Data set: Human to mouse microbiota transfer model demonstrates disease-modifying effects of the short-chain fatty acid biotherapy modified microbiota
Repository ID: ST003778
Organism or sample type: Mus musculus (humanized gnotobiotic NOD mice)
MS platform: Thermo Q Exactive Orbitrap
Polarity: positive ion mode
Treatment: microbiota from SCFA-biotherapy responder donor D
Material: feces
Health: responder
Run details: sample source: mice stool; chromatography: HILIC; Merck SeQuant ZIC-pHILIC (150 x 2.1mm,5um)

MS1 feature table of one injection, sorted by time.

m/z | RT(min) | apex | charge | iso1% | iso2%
328.154 | 9.07 | 1.8e6 | - | - | -
99.055 | 9.07 | 1.2e6 | - | - | -
357.183 | 9.09 | 2.4e6 | - | - | -
126.066 | 9.09 | 2.2e6 | - | - | -
298.148 | 9.09 | 1.5e6 | - | - | -
399.178 | 9.09 | 1.3e6 | - | - | -
161.092 | 9.09 | 1.1e6 | - | - | -
231.154 | 9.09 | 1.0e6 | - | - | -
332.160 | 9.10 | 4.9e6 | - | - | -
312.145 | 9.10 | 1.7e6 | - | - | -
117.055 | 9.12 | 4.4e6 | - | - | -
349.161 | 9.12 | 4.2e6 | - | - | -
350.144 | 9.12 | 1.2e6 | - | - | -
410.155 | 9.12 | 1.0e6 | - | - | -
386.145 | 9.12 | 1.0e6 | - | - | -
246.087 | 9.13 | 3.7e6 | - | - | -
296.162 | 9.13 | 2.4e6 | - | - | -
201.088 | 9.13 | 2.2e6 | - | - | -
263.124 | 9.13 | 1.4e6 | - | - | -
147.085 | 9.13 | 1.0e6 | - | - | -
333.164 | 9.15 | 1.5e6 | - | - | -
285.108 | 9.15 | 1.3e6 | - | - | -
253.155 | 9.15 | 1.1e6 | - | - | -
159.077 | 9.16 | 2.7e6 | - | - | -
233.059 | 9.16 | 1.1e6 | - | - | -
308.136 | 9.18 | 3.1e6 | - | - | -
293.186 | 9.18 | 1.7e6 | - | - | -
168.102 | 9.18 | 1.6e6 | - | - | -
286.107 | 9.18 | 1.3e6 | - | - | -
186.124 | 9.18 | 1.2e6 | - | - | -
236.078 | 9.19 | 4.6e6 | - | - | -
336.192 | 9.19 | 2.3e6 | - | - | -
433.113 | 9.19 | 1.7e6 | - | - | -
337.176 | 9.19 | 1.1e6 | - | - | -
208.083 | 9.19 | 1.1e6 | - | - | -
388.259 | 9.19 | 1.0e6 | - | - | -
164.092 | 9.21 | 5.1e6 | - | - | -
338.172 | 9.21 | 3.4e6 | - | - | -
176.129 | 9.21 | 2.9e6 | - | - | -
332.134 | 9.21 | 1.4e6 | - | - | -
556.167 | 9.21 | 1.3e6 | - | - | -
317.170 | 9.21 | 1.2e6 | - | - | -
457.180 | 9.21 | 1.1e6 | - | - | -
250.129 | 9.22 | 4.8e6 | - | - | -
216.070 | 9.22 | 2.7e6 | - | - | -
173.081 | 9.22 | 2.3e6 | - | - | -
344.134 | 9.22 | 1.2e6 | - | - | -
278.114 | 9.22 | 1.2e6 | - | - | -
349.140 | 9.24 | 1.9e6 | - | - | -
150.113 | 9.24 | 1.9e6 | - | - | -
220.108 | 9.24 | 1.9e6 | - | - | -
146.060 | 9.24 | 1.9e6 | - | - | -
219.098 | 9.24 | 1.7e6 | - | - | -
467.251 | 9.24 | 1.5e6 | - | - | -
266.139 | 9.24 | 1.2e6 | - | - | -
229.082 | 9.24 | 1.2e6 | - | - | -
284.125 | 9.25 | 5.4e6 | 1 | 12 | -
293.111 | 9.25 | 2.1e6 | - | - | -
374.237 | 9.25 | 2.1e6 | - | - | -
218.139 | 9.25 | 1.5e6 | - | - | -
263.103 | 9.25 | 1.4e6 | - | - | -
185.081 | 9.25 | 1.3e6 | - | - | -
208.118 | 9.27 | 5.2e6 | - | - | -
99.044 | 9.27 | 4.3e6 | - | - | -
179.082 | 9.27 | 1.8e6 | - | - | -
232.061 | 9.27 | 1.5e6 | - | - | -
355.150 | 9.27 | 1.4e6 | - | - | -
359.182 | 9.27 | 1.1e6 | - | - | -
257.150 | 9.28 | 3.1e6 | - | - | -
213.087 | 9.28 | 2.7e6 | - | - | -
269.150 | 9.28 | 2.6e6 | - | - | -
360.165 | 9.28 | 2.4e6 | - | - | -
218.093 | 9.28 | 2.0e6 | - | - | -
400.159 | 9.28 | 1.2e6 | - | - | -
364.152 | 9.28 | 1.2e6 | - | - | -
397.162 | 9.28 | 1.1e6 | - | - | -
209.093 | 9.28 | 1.1e6 | - | - | -
320.161 | 9.30 | 1.7e6 | - | - | -
366.214 | 9.30 | 1.7e6 | - | - | -
463.180 | 9.30 | 1.4e6 | - | - | -
364.187 | 9.30 | 1.4e6 | - | - | -
321.144 | 9.30 | 1.1e6 | - | - | -
492.185 | 9.30 | 1.1e6 | - | - | -
184.061 | 9.31 | 4.7e6 | - | - | -
568.801 | 9.31 | 2.3e6 | 2 | 53 | -
138.043 | 9.31 | 2.3e6 | - | - | -
406.209 | 9.31 | 1.8e6 | - | - | -
383.146 | 9.31 | 1.4e6 | - | - | -
199.119 | 9.31 | 1.1e6 | - | - | -
239.124 | 9.33 | 2.4e6 | - | - | -
140.071 | 9.33 | 1.9e6 | - | - | -
523.227 | 9.33 | 1.7e6 | - | - | -
505.181 | 9.33 | 1.4e6 | - | - | -
218.082 | 9.33 | 1.2e6 | - | - | -
238.144 | 9.33 | 1.1e6 | - | - | -
245.139 | 9.33 | 1.0e6 | - | - | -
172.109 | 9.35 | 4.5e6 | - | - | -
329.184 | 9.35 | 3.6e6 | - | - | -
276.159 | 9.35 | 2.9e6 | - | - | -
254.114 | 9.35 | 2.1e6 | - | - | -
175.108 | 9.35 | 1.5e6 | - | - | -
527.162 | 9.35 | 1.1e6 | - | - | -
262.080 | 9.35 | 1.0e6 | - | - | -
252.098 | 9.35 | 1.0e6 | - | - | -
450.161 | 9.36 | 4.6e6 | - | - | -
162.077 | 9.36 | 4.4e6 | - | - | -
208.064 | 9.36 | 3.1e6 | - | - | -
409.173 | 9.36 | 2.8e6 | - | - | -
291.108 | 9.36 | 1.6e6 | - | - | -
489.171 | 9.36 | 1.1e6 | - | - | -
354.203 | 9.38 | 1.6e6 | - | - | -
188.038 | 9.38 | 1.4e6 | - | - | -
243.107 | 9.38 | 1.4e6 | - | - | -
241.071 | 9.38 | 1.2e6 | - | - | -
322.144 | 9.38 | 1.0e6 | - | - | -
318.182 | 9.39 | 1.4e6 | - | - | -
262.166 | 9.41 | 4.6e6 | - | - | -
334.093 | 9.41 | 2.5e6 | - | - | -
198.113 | 9.41 | 1.9e6 | - | - | -
227.128 | 9.41 | 1.5e6 | - | - | -
252.109 | 9.41 | 1.4e6 | - | - | -
209.118 | 9.41 | 1.3e6 | - | - | -
188.075 | 9.41 | 1.2e6 | - | - | -
168.033 | 9.41 | 1.1e6 | - | - | -
111.044 | 9.42 | 3.4e6 | - | - | -
110.060 | 9.42 | 1.9e6 | - | - | -
347.158 | 9.42 | 1.7e6 | - | - | -
237.049 | 9.42 | 1.5e6 | - | - | -
126.022 | 9.42 | 1.2e6 | - | - | -
367.149 | 9.42 | 1.2e6 | - | - | -
197.056 | 9.42 | 1.1e6 | - | - | -
229.144 | 9.42 | 1.0e6 | - | - | -
326.122 | 9.44 | 4.3e6 | - | - | -
310.150 | 9.44 | 1.3e6 | - | - | -
169.061 | 9.44 | 1.2e6 | - | - | -
113.035 | 9.45 | 3.5e6 | - | - | -
209.054 | 9.45 | 2.4e6 | - | - | -
225.124 | 9.47 | 4.8e6 | - | - | -
274.129 | 9.47 | 4.4e6 | - | - | -
241.155 | 9.47 | 3.0e6 | - | - | -
100.076 | 9.47 | 2.3e6 | - | - | -
186.113 | 9.47 | 2.0e6 | - | - | -
267.121 | 9.47 | 1.7e6 | - | - | -
295.105 | 9.47 | 1.6e6 | - | - | -
232.094 | 9.47 | 1.4e6 | - | - | -
379.171 | 9.47 | 1.4e6 | - | - | -
356.147 | 9.47 | 1.2e6 | - | - | -
313.153 | 9.47 | 1.1e6 | - | - | -
350.208 | 9.48 | 1.4e6 | - | - | -
247.082 | 9.48 | 1.3e6 | - | - | -
382.208 | 9.48 | 1.2e6 | - | - | -
224.104 | 9.50 | 3.4e6 | - | - | -
396.192 | 9.50 | 2.4e6 | 1 | 40 | -
277.086 | 9.50 | 1.5e6 | - | - | -
288.125 | 9.50 | 1.4e6 | - | - | -
394.162 | 9.50 | 1.4e6 | - | - | -
880.443 | 9.50 | 1.1e6 | - | - | -
315.105 | 9.50 | 1.0e6 | - | - | -
205.119 | 9.51 | 2.6e6 | - | - | -
282.120 | 9.51 | 1.2e6 | - | - | -
291.086 | 9.51 | 1.1e6 | - | - | -
291.134 | 9.51 | 1.1e6 | - | - | -
233.092 | 9.51 | 1.1e6 | - | - | -
152.071 | 9.53 | 5.2e6 | - | - | -
374.205 | 9.53 | 2.5e6 | - | - | -
387.176 | 9.53 | 2.3e6 | - | - | -
308.114 | 9.53 | 2.1e6 | - | - | -
381.178 | 9.53 | 1.5e6 | - | - | -
233.113 | 9.53 | 1.4e6 | - | - | -
264.110 | 9.53 | 1.4e6 | - | - | -
377.171 | 9.53 | 1.1e6 | - | - | -
355.186 | 9.54 | 4.5e6 | 1 | 21 | -
314.122 | 9.54 | 3.0e6 | - | - | -
286.093 | 9.54 | 2.0e6 | - | - | -
518.210 | 9.54 | 1.4e6 | - | - | -
196.084 | 9.54 | 1.4e6 | - | - | -
400.161 | 9.54 | 1.1e6 | - | - | -
244.082 | 9.56 | 2.0e6 | - | - | -
320.197 | 9.56 | 1.8e6 | - | - | -
324.144 | 9.56 | 1.5e6 | - | - | -
390.188 | 9.56 | 1.4e6 | - | - | -
120.066 | 9.56 | 1.4e6 | - | - | -
328.161 | 9.57 | 4.1e6 | - | - | -
295.202 | 9.57 | 1.0e6 | - | - | -
188.129 | 9.57 | 1.0e6 | - | - | -
214.119 | 9.59 | 2.9e6 | - | - | -
231.114 | 9.59 | 2.8e6 | - | - | -
481.303 | 9.59 | 1.9e6 | - | - | -
388.220 | 9.59 | 1.5e6 | - | - | -
312.144 | 9.59 | 1.1e6 | - | - | -
132.066 | 9.59 | 1.1e6 | - | - | -
309.145 | 9.60 | 4.0e6 | - | - | -
167.082 | 9.60 | 1.2e6 | - | - | -
333.116 | 9.62 | 2.3e6 | - | - | -
166.050 | 9.62 | 1.7e6 | - | - | -
378.174 | 9.62 | 1.1e6 | - | - | -
270.133 | 9.63 | 3.2e6 | - | - | -
436.184 | 9.63 | 2.4e6 | - | - | -
231.134 | 9.63 | 2.2e6 | - | - | -
202.072 | 9.63 | 1.8e6 | - | - | -
235.108 | 9.63 | 1.6e6 | - | - | -
189.088 | 9.63 | 1.5e6 | - | - | -
264.145 | 9.63 | 1.4e6 | - | - | -
328.139 | 9.63 | 1.2e6 | - | - | -
172.061 | 9.63 | 1.2e6 | - | - | -
280.141 | 9.63 | 1.2e6 | - | - | -
329.147 | 9.63 | 1.1e6 | - | - | -
300.107 | 9.63 | 1.1e6 | - | - | -
212.104 | 9.65 | 3.3e6 | - | - | -
254.124 | 9.65 | 2.5e6 | - | - | -
586.177 | 9.65 | 2.3e6 | - | - | -
250.094 | 9.65 | 1.4e6 | - | - | -
178.108 | 9.65 | 1.3e6 | - | - | -
276.134 | 9.65 | 1.3e6 | - | - | -
385.173 | 9.65 | 1.2e6 | - | - | -
278.064 | 9.66 | 1.9e6 | - | - | -
217.072 | 9.66 | 1.7e6 | - | - | -
266.114 | 9.66 | 1.4e6 | - | - | -
241.082 | 9.66 | 1.2e6 | - | - | -
338.145 | 9.68 | 1.8e6 | - | - | -
238.071 | 9.69 | 2.8e6 | - | - | -
344.183 | 9.69 | 2.4e6 | - | - | -
249.086 | 9.69 | 2.2e6 | - | - | -
212.140 | 9.69 | 1.6e6 | - | - | -
100.039 | 9.69 | 1.4e6 | - | - | -
238.083 | 9.71 | 4.2e6 | - | - | -
257.086 | 9.71 | 3.3e6 | - | - | -
362.180 | 9.71 | 1.0e6 | - | - | -
177.066 | 9.72 | 1.6e6 | - | - | -
319.151 | 9.72 | 1.5e6 | - | - | -
170.093 | 9.72 | 1.4e6 | - | - | -
533.284 | 9.72 | 1.0e6 | - | - | -
203.103 | 9.74 | 4.0e6 | - | - | -
240.087 | 9.74 | 3.3e6 | - | - | -
210.113 | 9.74 | 2.9e6 | - | - | -
330.214 | 9.74 | 2.0e6 | - | - | -
250.108 | 9.74 | 1.3e6 | - | - | -
235.072 | 9.74 | 1.3e6 | - | - | -
359.159 | 9.74 | 1.2e6 | - | - | -
181.098 | 9.75 | 1.4e6 | - | - | -
293.124 | 9.75 | 1.2e6 | - | - | -
175.117 | 9.75 | 1.0e6 | - | - | -
191.103 | 9.77 | 2.1e6 | - | - | -
309.107 | 9.77 | 2.1e6 | - | - | -
259.080 | 9.77 | 2.1e6 | - | - | -
264.074 | 9.77 | 1.8e6 | - | - | -
341.263 | 9.77 | 1.3e6 | - | - | -
196.109 | 9.77 | 1.3e6 | - | - | -
357.166 | 9.78 | 1.3e6 | - | - | -
153.066 | 9.78 | 1.2e6 | - | - | -
345.166 | 9.80 | 2.0e6 | - | - | -
134.081 | 9.80 | 1.8e6 | - | - | -
387.272 | 9.80 | 1.2e6 | - | - | -
373.161 | 9.80 | 1.1e6 | - | - | -
178.054 | 9.80 | 1.1e6 | - | - | -
292.140 | 9.81 | 3.7e6 | - | - | -
171.113 | 9.81 | 2.9e6 | - | - | -
246.098 | 9.81 | 2.8e6 | - | - | -
138.055 | 9.81 | 2.7e6 | - | - | -
298.128 | 9.81 | 2.3e6 | - | - | -
231.098 | 9.81 | 1.9e6 | - | - | -
421.161 | 9.81 | 1.4e6 | - | - | -
168.077 | 9.81 | 1.3e6 | - | - | -
1037.025 | 9.81 | 1.2e6 | - | - | -
360.189 | 9.81 | 1.2e6 | - | - | -
653.327 | 9.81 | 1.2e6 | - | - | -
326.038 | 9.81 | 1.1e6 | - | - | -
625.823 | 9.83 | 3.1e6 | 2 | 75 | -
222.079 | 9.83 | 2.6e6 | - | - | -
209.093 | 9.83 | 1.7e6 | - | - | -
245.077 | 9.83 | 1.6e6 | - | - | -
285.121 | 9.83 | 1.2e6 | - | - | -
346.149 | 9.83 | 1.1e6 | - | - | -
164.075 | 9.84 | 2.6e6 | - | - | -
178.071 | 9.84 | 1.3e6 | - | - | -
318.118 | 9.84 | 1.1e6 | - | - | -
307.096 | 9.86 | 1.1e6 | - | - | -
258.169 | 9.88 | 2.6e6 | - | - | -
131.049 | 9.88 | 2.0e6 | - | - | -
515.331 | 9.88 | 1.4e6 | - | - | -
187.091 | 9.88 | 1.2e6 | - | - | -
237.160 | 9.89 | 3.4e6 | - | - | -
103.054 | 9.89 | 2.8e6 | - | - | -
232.130 | 9.89 | 2.3e6 | - | - | -
196.061 | 9.89 | 2.3e6 | - | - | -
167.038 | 9.89 | 1.8e6 | - | - | -
118.065 | 9.89 | 1.7e6 | - | - | -
377.135 | 9.89 | 1.4e6 | - | - | -
265.192 | 9.89 | 1.2e6 | - | - | -
410.160 | 9.89 | 1.1e6 | - | - | -
211.072 | 9.89 | 1.0e6 | - | - | -
286.128 | 9.91 | 4.8e6 | - | - | -
270.110 | 9.91 | 3.7e6 | - | - | -
161.093 | 9.91 | 2.5e6 | - | - | -
149.060 | 9.91 | 2.5e6 | - | - | -
402.176 | 9.91 | 1.2e6 | - | - | -
314.174 | 9.91 | 1.1e6 | - | - | -
554.203 | 9.92 | 1.9e6 | - | - | -
383.182 | 9.92 | 1.7e6 | - | - | -
291.120 | 9.92 | 1.2e6 | - | - | -
209.129 | 9.92 | 1.2e6 | - | - | -
218.122 | 9.92 | 1.2e6 | - | - | -
388.187 | 9.92 | 1.1e6 | - | - | -
273.118 | 9.92 | 1.0e6 | - | - | -
444.186 | 9.92 | 1.0e6 | - | - | -
167.083 | 9.94 | 3.5e6 | - | - | -
311.160 | 9.94 | 2.8e6 | - | - | -
426.224 | 9.94 | 2.7e6 | - | - | -
166.101 | 9.94 | 2.3e6 | - | - | -
332.171 | 9.94 | 1.6e6 | - | - | -
349.140 | 9.94 | 1.4e6 | - | - | -
439.173 | 9.94 | 1.2e6 | - | - | -
129.105 | 9.95 | 3.4e6 | - | - | -
208.083 | 9.95 | 1.7e6 | - | - | -
309.181 | 9.97 | 3.2e6 | - | - | -
329.134 | 9.97 | 2.3e6 | - | - | -
274.165 | 9.97 | 1.5e6 | - | - | -
379.192 | 9.97 | 1.3e6 | - | - | -
199.080 | 9.97 | 1.2e6 | - | - | -
276.145 | 9.97 | 1.2e6 | - | - | -
626.825 | 9.97 | 1.1e6 | - | - | -
206.066 | 9.98 | 5.0e6 | - | - | -
277.117 | 9.98 | 3.9e6 | - | - | -
282.134 | 9.98 | 2.0e6 | - | - | -
229.144 | 9.98 | 1.6e6 | - | - | -
414.140 | 9.98 | 1.3e6 | - | - | -
280.104 | 9.98 | 1.1e6 | - | - | -
189.074 | 9.98 | 1.1e6 | - | - | -
126.066 | 10.00 | 3.2e6 | - | - | -
183.077 | 10.00 | 2.0e6 | - | - | -
411.106 | 10.00 | 1.7e6 | - | - | -
308.113 | 10.00 | 1.4e6 | - | - | -
302.156 | 10.00 | 1.2e6 | - | - | -
380.135 | 10.00 | 1.1e6 | - | - | -
218.049 | 10.00 | 1.1e6 | - | - | -
211.134 | 10.00 | 1.1e6 | - | - | -
358.162 | 10.01 | 3.0e6 | - | - | -
175.123 | 10.01 | 2.3e6 | - | - | -
129.055 | 10.01 | 1.5e6 | - | - | -
247.155 | 10.01 | 1.4e6 | - | - | -
371.112 | 10.01 | 1.1e6 | - | - | -
363.156 | 10.01 | 1.0e6 | - | - | -
389.123 | 10.03 | 2.9e6 | - | - | -
542.342 | 10.03 | 1.4e6 | - | - | -
148.112 | 10.03 | 1.0e6 | - | - | -
255.108 | 10.03 | 1.0e6 | - | - | -
219.114 | 10.04 | 1.5e6 | - | - | -
359.266 | 10.04 | 1.2e6 | - | - | -
378.118 | 10.04 | 1.0e6 | - | - | -
209.012 | 10.06 | 5.0e6 | - | - | -
497.134 | 10.06 | 2.2e6 | - | - | -
127.039 | 10.06 | 2.2e6 | - | - | -
381.166 | 10.06 | 1.6e6 | - | - | -
257.150 | 10.06 | 1.5e6 | - | - | -
266.125 | 10.06 | 1.5e6 | - | - | -
201.124 | 10.06 | 1.3e6 | - | - | -
379.296 | 10.06 | 1.2e6 | - | - | -
199.108 | 10.07 | 3.0e6 | - | - | -
193.098 | 10.07 | 2.3e6 | - | - | -
187.109 | 10.07 | 2.2e6 | - | - | -
302.123 | 10.07 | 2.1e6 | - | - | -
137.027 | 10.07 | 1.8e6 | - | - | -
478.228 | 10.07 | 1.2e6 | - | - | -
389.240 | 10.09 | 1.5e6 | - | - | -
335.096 | 10.09 | 1.3e6 | - | - | -
316.138 | 10.09 | 1.2e6 | - | - | -
230.994 | 10.10 | 1.7e6 | - | - | -
256.129 | 10.12 | 2.4e6 | - | - | -
306.119 | 10.12 | 1.3e6 | - | - | -
261.109 | 10.12 | 1.2e6 | - | - | -
304.165 | 10.13 | 4.4e6 | - | - | -
224.114 | 10.13 | 3.8e6 | - | - | -
222.088 | 10.13 | 3.2e6 | - | - | -
172.109 | 10.13 | 1.6e6 | - | - | -
341.134 | 10.13 | 1.5e6 | - | - | -
298.148 | 10.13 | 1.5e6 | - | - | -
485.253 | 10.13 | 1.2e6 | - | - | -
296.135 | 10.15 | 4.7e6 | - | - | -
541.340 | 10.15 | 3.9e6 | - | - | -
195.088 | 10.15 | 3.7e6 | - | - | -
186.113 | 10.15 | 3.2e6 | - | - | -
142.050 | 10.15 | 2.7e6 | - | - | -
200.129 | 10.15 | 2.4e6 | - | - | -
356.075 | 10.15 | 1.3e6 | - | - | -
289.091 | 10.15 | 1.1e6 | - | - | -
275.124 | 10.15 | 1.1e6 | - | - | -
337.139 | 10.16 | 2.4e6 | - | - | -
354.167 | 10.16 | 2.0e6 | - | - | -
282.098 | 10.16 | 1.9e6 | - | - | -
352.151 | 10.16 | 1.8e6 | - | - | -
247.080 | 10.16 | 1.6e6 | - | - | -
306.155 | 10.16 | 1.5e6 | - | - | -
253.130 | 10.16 | 1.4e6 | - | - | -
324.192 | 10.16 | 1.3e6 | - | - | -
344.147 | 10.16 | 1.3e6 | - | - | -
271.081 | 10.16 | 1.2e6 | - | - | -
238.155 | 10.16 | 1.2e6 | - | - | -
111.055 | 10.16 | 1.0e6 | - | - | -
114.066 | 10.18 | 5.4e6 | - | - | -
362.107 | 10.18 | 4.7e6 | - | - | -
